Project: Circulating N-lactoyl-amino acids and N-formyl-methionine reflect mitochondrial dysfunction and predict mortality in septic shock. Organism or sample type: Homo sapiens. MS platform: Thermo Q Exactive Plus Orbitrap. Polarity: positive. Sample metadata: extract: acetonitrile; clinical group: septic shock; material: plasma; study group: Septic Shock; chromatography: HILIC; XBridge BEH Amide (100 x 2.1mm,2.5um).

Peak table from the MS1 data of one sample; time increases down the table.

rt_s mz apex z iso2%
139 558.295 5.7e4 - -
139 110.035 5.4e4 - -
139 120.081 5.3e4 - -
139 429.223 4.9e4 - -
139 246.134 4.8e4 - -
139 497.381 4.6e4 - -
140 259.177 1.2e5 - -
140 478.328 6.7e4 - -
140 118.069 4.7e4 - -
141 486.123 1.6e5 - -
141 107.049 1.4e5 - -
141 306.155 4.5e4 - -
142 543.379 9.3e5 1 6
142 500.087 9.0e5 1 63
142 307.029 8.1e5 - -
142 317.252 7.2e5 1 -
142 371.171 7.1e5 - -
142 478.293 4.3e5 1 -
142 353.159 4.2e5 - -
142 534.296 3.3e5 1 -
142 483.061 3.1e5 1 58
142 175.048 2.5e5 - -
142 338.232 2.1e5 1 -
142 554.393 1.9e5 1 -
142 151.062 1.8e5 - -
142 218.150 1.7e5 - -
142 488.984 1.5e5 - -
142 247.008 1.5e5 - -
142 162.055 9.3e4 - -
142 184.116 9.2e4 - -
142 504.082 9.2e4 - -
142 547.037 8.2e4 - -
142 490.981 7.8e4 - -
142 542.042 7.5e4 - -
142 228.042 7.4e4 - -
142 246.170 6.8e4 - -
142 103.039 5.6e4 - -
142 486.197 5.3e4 - -
142 246.181 4.9e4 - -
142 223.105 4.7e4 - -
142 259.111 4.5e4 - -
142 412.306 4.3e4 - -
144 505.043 5.8e5 1 65
144 482.324 5.6e5 1 -
144 309.026 5.3e5 1 16
144 391.212 4.5e5 1 -
144 480.309 4.2e5 - -
144 454.293 4.2e5 1 -
144 502.293 3.6e5 1 -
144 360.101 3.2e5 1 -
144 195.138 2.3e5 - -
144 238.107 2.0e5 - -
144 180.102 1.8e5 - -
144 145.061 1.5e5 - -
144 263.075 1.3e5 - -
144 460.342 1.2e5 - -
144 177.112 1.2e5 - -
144 250.126 1.1e5 - -
144 111.044 1.0e5 - -
144 469.312 1.0e5 - -
144 251.078 9.6e4 - -
144 504.307 7.2e4 - -
144 476.275 7.0e4 - -
144 509.037 6.8e4 - -
144 523.014 6.7e4 - -
144 516.306 6.6e4 - -
144 531.110 6.3e4 - -
144 292.175 5.9e4 - -
144 176.071 5.8e4 - -
144 235.174 5.6e4 - -
144 449.264 5.6e4 - -
144 141.066 5.0e4 - -
144 414.054 4.7e4 - -
144 295.165 4.4e4 - -
145 409.126 3.8e5 1 -
145 305.186 2.1e5 1 -
145 134.081 1.1e5 - -
145 386.181 1.1e5 - -
145 521.017 1.0e5 - -
145 249.005 9.1e4 - -
145 137.046 8.7e4 - -
145 112.051 7.8e4 - -
145 279.170 7.6e4 - -
145 274.184 7.3e4 - -
145 147.077 5.6e4 - -
146 129.066 2.4e5 - -
146 142.086 1.9e5 - -
146 194.081 1.9e5 - -
146 84.044 1.3e5 - -
146 104.992 1.3e5 - -
146 182.079 1.1e5 - -
146 363.239 1.0e5 1 -
146 148.097 1.0e5 - -
146 152.028 9.6e4 - -
146 384.274 9.2e4 - -
146 277.118 8.8e4 - -
146 416.316 8.7e4 - -
146 500.275 6.9e4 - -
146 264.144 6.6e4 - -
146 199.095 6.2e4 - -
146 106.086 6.0e4 - -
146 195.124 5.6e4 - -
146 493.168 5.2e4 - -
146 273.060 4.3e4 - -
146 304.995 4.3e4 - -
147 228.069 1.0e6 1 5
147 145.097 2.7e5 - -
147 109.032 1.0e5 - -
147 138.091 5.2e4 - -
147 202.107 4.3e4 - -
150 284.139 1.5e5 1 -
151 184.108 3.5e5 - -
151 302.233 3.5e5 1 -
151 327.168 8.1e4 - -
151 218.007 6.0e4 - -
151 96.044 4.3e4 - -
152 167.079 3.6e5 1 -
152 231.084 1.2e5 - -
152 126.066 8.0e4 - -
152 345.127 6.9e4 - -
152 288.119 5.1e4 - -
152 389.153 5.0e4 - -
154 150.058 3.6e5 - -
155 158.093 3.7e5 1 -
155 107.967 5.4e4 - -
156 102.066 4.0e5 - -
156 111.020 7.9e4 - -
157 137.060 2.1e5 - -
157 85.028 9.1e4 - -
157 188.014 7.1e4 - -
157 122.069 4.4e4 - -
159 234.043 1.1e6 1 4
159 86.060 6.3e5 1 -
159 312.217 6.2e5 1 -
159 256.025 3.0e5 1 -
159 208.154 1.5e5 - -
159 154.086 1.3e5 - -
159 278.007 1.1e5 - -
159 127.087 1.0e5 - -
159 188.032 8.6e4 - -
159 217.017 8.5e4 - -
159 271.999 6.9e4 - -
159 269.100 6.6e4 - -
159 90.037 5.9e4 - -
159 336.217 5.1e4 - -
159 531.379 4.5e4 - -
159 293.981 4.5e4 - -
160 150.058 6.1e5 - -
160 211.119 2.5e5 1 -
160 98.060 1.8e5 - -
160 208.112 5.8e4 - -
160 199.083 5.8e4 - -
160 180.088 5.7e4 - -
160 326.196 5.3e4 - -
160 330.228 4.6e4 - -
162 167.093 4.1e5 1 -
162 358.259 2.9e5 1 -
162 209.065 2.1e5 - -
162 187.083 6.9e4 - -
162 514.067 6.7e4 - -
162 314.142 5.8e4 - -
162 301.221 4.3e4 - -
164 158.081 9.4e4 - -
164 171.113 5.9e4 - -
165 267.078 8.6e4 - -
165 291.250 6.4e4 1 -
165 785.297 5.1e4 1 -
166 142.061 1.9e5 - -
166 240.159 7.8e4 - -
167 128.082 9.8e5 1 -
167 146.081 4.7e5 1 -
167 271.165 3.5e5 1 -
167 300.217 2.4e5 - -
167 235.119 2.0e5 1 -
167 431.108 1.8e5 1 -
167 245.096 7.4e4 - -
167 807.279 7.2e4 - -
167 290.230 6.6e4 - -
167 519.022 6.0e4 - -
167 204.123 5.7e4 - -
167 321.008 5.5e4 - -
169 415.134 5.7e5 1 -
169 85.028 1.3e5 - -
169 115.050 1.1e5 - -
169 174.087 9.5e4 - -
169 204.134 6.7e4 - -
169 212.103 6.7e4 - -
169 302.997 6.3e4 - -
169 309.121 6.3e4 - -
169 450.321 5.5e4 - -
169 248.168 4.8e4 - -
169 673.219 4.3e4 - -
170 234.085 9.0e4 - -
171 132.987 2.2e5 - -
171 167.074 1.1e5 - -
171 137.046 6.9e4 - -
171 135.997 4.4e4 - -
172 183.074 5.3e5 1 -
172 559.374 4.1e5 1 -
172 293.147 4.0e5 - -
172 198.062 2.0e5 - -
172 356.243 1.2e5 - -
172 360.274 8.0e4 - -
172 565.805 5.8e4 - -
172 594.192 5.8e4 - -
172 239.089 4.6e4 - -
172 199.048 4.3e4 - -
173 161.092 1.9e5 - -
173 507.058 5.6e4 - -
173 172.097 5.4e4 - -
173 265.116 5.3e4 - -
173 513.339 5.1e4 - -
175 140.082 7.3e5 1 -
175 190.050 1.6e5 - -
175 187.054 1.2e5 - -
175 273.201 1.1e5 2 -
175 404.091 7.1e4 - -
175 534.316 7.0e4 - -
175 314.148 5.4e4 - -
175 234.134 5.2e4 - -
175 110.071 5.0e4 - -
175 226.996 4.4e4 - -
176 118.065 9.1e5 1 -
176 171.149 5.5e5 1 -
176 202.048 2.4e5 - -
176 99.055 1.2e5 - -
176 263.089 1.2e5 - -
176 300.134 1.2e5 1 -
176 445.160 9.8e4 1 -
176 545.395 8.9e4 - -
176 145.076 7.0e4 - -
176 100.039 6.1e4 - -
176 464.129 5.2e4 - -
177 154.061 8.2e5 1 -
177 166.072 2.9e5 - -
177 512.335 1.8e5 - -
177 245.186 1.8e5 1 -
177 100.112 1.7e5 - -
177 162.055 1.2e5 - -
177 139.988 8.9e4 - -
177 386.124 8.8e4 - -
177 315.134 8.1e4 - -
177 162.058 7.2e4 - -
177 565.303 6.9e4 - -
177 288.088 6.4e4 - -
177 312.126 6.0e4 - -
177 185.081 5.8e4 - -
177 616.174 5.7e4 - -
177 289.071 5.5e4 - -
177 477.213 5.3e4 - -
177 425.121 5.1e4 - -
178 583.255 9.8e5 1 7
178 305.086 9.4e5 1 -
178 151.062 9.0e5 1 -
178 122.081 6.2e5 1 12
178 286.103 6.0e5 1 -
178 324.059 5.9e5 1 7
178 137.071 4.2e5 1 -
178 409.147 4.0e5 1 -
178 321.060 3.4e5 1 7
178 112.051 2.8e5 - -
178 479.229 2.7e5 1 -
178 193.122 2.1e5 1 -
178 215.070 2.0e5 - -
178 359.124 1.8e5 1 -
178 190.144 1.6e5 - -
178 166.050 1.4e5 - -
178 369.154 1.4e5 - -
178 383.259 1.3e5 2 -
178 281.147 1.2e5 - -
178 387.165 1.1e5 1 -
178 188.054 1.1e5 - -
178 484.290 9.9e4 1 -
178 202.086 9.1e4 - -
178 404.191 8.8e4 - -
178 582.246 8.6e4 - -
178 120.044 8.1e4 - -
178 195.077 8.0e4 - -
178 230.140 7.1e4 - -
178 203.089 6.7e4 - -
178 141.139 6.2e4 - -
178 197.084 6.2e4 - -
178 430.162 6.1e4 - -
178 210.114 5.9e4 - -
178 605.236 5.8e4 - -
178 375.098 5.7e4 - -
178 144.102 5.3e4 - -
178 187.108 5.1e4 - -
178 294.150 5.1e4 - -
178 243.134 4.8e4 - -
178 155.070 4.6e4 - -
178 214.073 4.3e4 - -
180 283.104 4.0e5 1 -
181 136.062 1.9e5 - -
182 151.062 8.7e5 - -
182 438.093 1.5e5 1 26
183 246.109 5.7e5 1 -
183 341.157 1.8e5 - -
183 356.222 1.7e5 1 -
183 528.317 5.0e4 - -
183 251.053 4.9e4 - -
183 170.048 4.6e4 - -
184 143.082 5.6e5 1 -
184 199.001 4.4e5 - -
184 407.131 2.2e5 1 -
184 279.132 1.9e5 - -
184 257.150 1.8e5 - -
184 218.048 1.0e5 - -
184 581.239 9.0e4 - -
184 478.197 7.8e4 - -
184 122.060 4.7e4 - -
184 190.107 4.6e4 - -
186 138.049 1.1e6 - -
186 398.078 4.8e5 1 -
186 305.197 1.9e5 1 -
186 200.997 1.8e5 - -
186 104.992 1.6e5 - -
186 83.389 1.1e5 - -
186 441.124 9.4e4 - -
186 414.052 7.4e4 - -
186 174.103 6.9e4 - -
186 188.092 5.5e4 - -
187 224.029 9.4e5 1 -
187 403.088 4.3e5 - -
187 138.043 3.3e5 - -
187 200.054 3.0e5 - -
187 240.003 2.3e5 - -
187 160.025 1.3e5 - -
187 181.010 9.9e4 - -
187 378.091 9.6e4 - -
187 419.062 6.6e4 - -
187 441.043 6.2e4 - -
187 360.068 6.2e4 - -
187 414.300 5.3e4 - -
187 308.184 5.2e4 - -
187 300.207 5.1e4 - -
188 118.065 7.6e5 - -
188 83.278 5.2e5 - -
188 180.102 4.1e5 - -
188 182.104 2.7e5 - -
188 425.069 2.6e5 1 -
188 83.389 1.8e5 - -
188 226.068 1.2e5 - -
188 198.113 1.0e5 - -
188 83.049 9.7e4 - -
188 111.092 7.6e4 - -
188 599.405 7.5e4 - -
188 93.814 6.4e4 - -
188 157.975 6.2e4 - -
188 386.152 5.2e4 - -
189 456.310 9.7e5 1 -
189 188.071 3.3e5 - -
189 132.066 1.4e5 - -
189 186.076 1.4e5 - -
189 195.099 1.2e5 - -
189 267.009 1.1e5 - -
189 151.075 1.0e5 - -
189 83.277 9.3e4 - -
189 628.382 8.3e4 - -
190 257.113 4.9e5 1 -
190 80.948 4.2e5 - -
190 495.147 3.9e5 - -
190 209.117 2.7e5 - -
190 251.102 2.5e5 - -
190 138.055 2.3e5 - -
190 82.945 2.0e5 - -
190 96.922 1.6e5 - -
190 396.162 1.1e5 - -
192 113.034 6.7e5 - -
192 332.243 5.4e5 1 -
192 600.346 4.2e5 1 -
192 248.059 4.0e5 - -
192 274.201 2.8e5 - -
192 245.077 1.9e5 - -
192 360.202 1.6e5 - -
192 158.118 1.2e5 - -
192 92.037 7.9e4 - -
193 370.172 6.7e5 - -
193 227.164 2.2e5 - -
193 104.107 1.5e5 - -
193 297.122 1.1e5 - -
194 152.022 7.3e5 - -
194 86.071 4.5e5 - -
194 307.066 3.8e5 - -
194 227.086 2.4e5 - -
194 358.258 2.0e5 - -
194 194.007 2.0e5 - -
195 114.733 5.6e5 - -
195 155.093 2.2e5 - -
196 113.405 5.3e5 - -
196 112.050 2.8e5 - -
196 371.167 2.5e5 - -
196 226.082 2.4e5 - -
196 402.176 2.0e5 - -
196 529.169 1.2e5 - -
197 339.141 6.4e5 - -
197 124.087 3.9e5 - -
197 279.131 3.9e5 - -
197 99.043 3.6e5 - -
197 330.227 3.2e5 - -
